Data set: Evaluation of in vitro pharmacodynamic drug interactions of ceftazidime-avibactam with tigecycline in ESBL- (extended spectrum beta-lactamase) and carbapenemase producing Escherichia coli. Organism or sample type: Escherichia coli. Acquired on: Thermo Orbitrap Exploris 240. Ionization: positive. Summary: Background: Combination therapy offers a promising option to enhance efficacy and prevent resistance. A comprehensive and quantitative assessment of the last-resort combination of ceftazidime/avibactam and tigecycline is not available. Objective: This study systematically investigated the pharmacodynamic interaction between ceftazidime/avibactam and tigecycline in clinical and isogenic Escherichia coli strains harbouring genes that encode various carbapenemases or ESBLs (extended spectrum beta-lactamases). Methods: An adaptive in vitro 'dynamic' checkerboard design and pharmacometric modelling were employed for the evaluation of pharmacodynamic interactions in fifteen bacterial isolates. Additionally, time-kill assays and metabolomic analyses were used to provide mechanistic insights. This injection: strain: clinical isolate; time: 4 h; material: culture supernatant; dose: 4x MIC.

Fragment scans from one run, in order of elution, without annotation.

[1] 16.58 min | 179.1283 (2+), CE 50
50.1821,9
54.8416,9
64.2584,8
72.0804,9
76.0750,8
84.0807,100
129.1018,13
130.0860,14
155.3692,9
228.4183,74

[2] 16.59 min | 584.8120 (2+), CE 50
155.9234,28
228.4246,100
277.6226,33
287.0480,32
288.3655,33
324.4462,31
569.7794,31

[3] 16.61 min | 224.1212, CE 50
63.8690,43
64.8175,43
76.3522,52
84.0809,100
84.7536,51
102.8651,49

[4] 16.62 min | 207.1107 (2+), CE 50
56.0495,12
77.6006,11
83.0602,12
84.0445,54
84.0807,26
100.9821,10
102.0551,12
110.0715,100
130.0507,14
228.4301,21

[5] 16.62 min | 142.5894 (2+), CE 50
67.0541,11
70.0651,15
79.8270,10
83.0604,13
84.0809,44
86.0970,11
110.0710,100
214.9651,11
228.4059,49
228.4372,17

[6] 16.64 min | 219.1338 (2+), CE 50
60.0444,20
72.0808,6
73.8266,5
74.0600,28
84.0806,16
86.0964,24
103.8919,5
165.3001,5
228.4177,100
379.8087,5

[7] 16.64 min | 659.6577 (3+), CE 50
155.0805,24
180.9799,18
228.3988,45
228.4297,100
474.4522,17
911.4541,38
911.9449,24
1506.2461,24

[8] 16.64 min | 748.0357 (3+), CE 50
171.0787,22
180.4313,23
190.0512,22
210.8320,24
228.4250,100
297.3755,21
363.4522,24
1061.5929,24
1246.7434,24
1306.2430,25

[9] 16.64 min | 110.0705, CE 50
83.0605,52
93.0447,27
110.0709,100

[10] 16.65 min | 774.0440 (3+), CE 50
228.4279,26
304.6030,27
691.5328,24
752.7095,100
753.0528,64
2045.3949,30

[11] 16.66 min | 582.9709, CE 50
70.0651,100
70.7083,26
228.4123,81
267.7447,30
360.3360,27
399.5995,26

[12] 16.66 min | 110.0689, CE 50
67.0284,16
71.1014,16
83.0604,69
93.0450,19
110.0714,100

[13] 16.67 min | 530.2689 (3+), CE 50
168.3585,11
228.4183,100
428.5473,13
767.4587,12
773.3719,13

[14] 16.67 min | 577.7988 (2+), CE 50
129.1027,17
228.4084,100
596.6752,15

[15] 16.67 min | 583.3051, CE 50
70.0651,22
84.7025,6
89.5904,5
100.1861,5
133.0216,5
146.6002,5
228.4237,100
453.1084,5

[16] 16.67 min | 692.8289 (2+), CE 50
215.7367,25
228.2590,26
228.3149,26
228.3822,37
228.4322,100
228.4489,55
336.2136,24
630.9575,24
726.0634,23
1171.1155,27

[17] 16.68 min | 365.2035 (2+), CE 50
84.0809,22
115.0857,10
117.8406,9
127.0870,12
129.1021,14
228.4056,100
228.4374,40
420.5473,9
447.2271,11
575.3175,14

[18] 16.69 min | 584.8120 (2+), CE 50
122.1644,26
138.2786,27
164.4396,28
182.4348,34
187.1106,33
228.4285,100

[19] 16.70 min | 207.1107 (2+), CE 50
56.0496,9
83.0603,12
84.0442,49
84.0808,35
102.0547,15
110.0712,100
130.0504,16
176.1187,12
228.4067,36
228.4390,14

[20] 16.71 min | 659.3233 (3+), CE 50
228.3992,53
228.4299,100
230.5055,25
235.8831,28
311.6924,26
911.4468,89
911.9476,91
912.4491,41
1197.8915,33
1601.9331,28

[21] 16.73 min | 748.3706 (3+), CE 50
228.3964,32
228.4285,100
244.6334,7
331.1995,7
513.4722,7
819.2903,7
1799.8026,8

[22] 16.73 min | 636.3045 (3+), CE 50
228.4021,100
228.4348,77
295.3209,16
361.5051,15
418.9549,15
690.3185,19
1025.2614,17
1747.7140,18

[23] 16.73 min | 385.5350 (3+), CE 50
189.6053,19
228.4032,100
228.4352,60
333.0912,23
982.0338,21

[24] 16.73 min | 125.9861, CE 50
84.9598,100
108.0443,58

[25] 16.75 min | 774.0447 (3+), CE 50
228.4037,100
228.4352,64
517.2632,24
679.3099,33
752.7153,31
1159.0215,26
1559.9829,25

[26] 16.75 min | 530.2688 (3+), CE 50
228.3999,80
228.4315,100
983.6133,24
1060.3009,25

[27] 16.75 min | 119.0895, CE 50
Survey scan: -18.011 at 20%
46.0730,40
73.0839,100
98.3883,35
119.0891,39

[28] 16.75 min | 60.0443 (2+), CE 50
42.0337,6
43.0178,36
48.0962,2
60.0443,100
88.5197,3
109.0606,2
116.8942,2

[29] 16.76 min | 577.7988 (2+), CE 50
127.0872,27
129.1026,29
159.6808,21
228.4029,100
228.4345,79
348.4408,28
431.8075,26
678.8957,23
804.5107,25
939.7552,29

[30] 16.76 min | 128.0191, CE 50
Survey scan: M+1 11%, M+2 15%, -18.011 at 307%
55.0543,38
70.0652,18
82.0651,100
100.0758,27
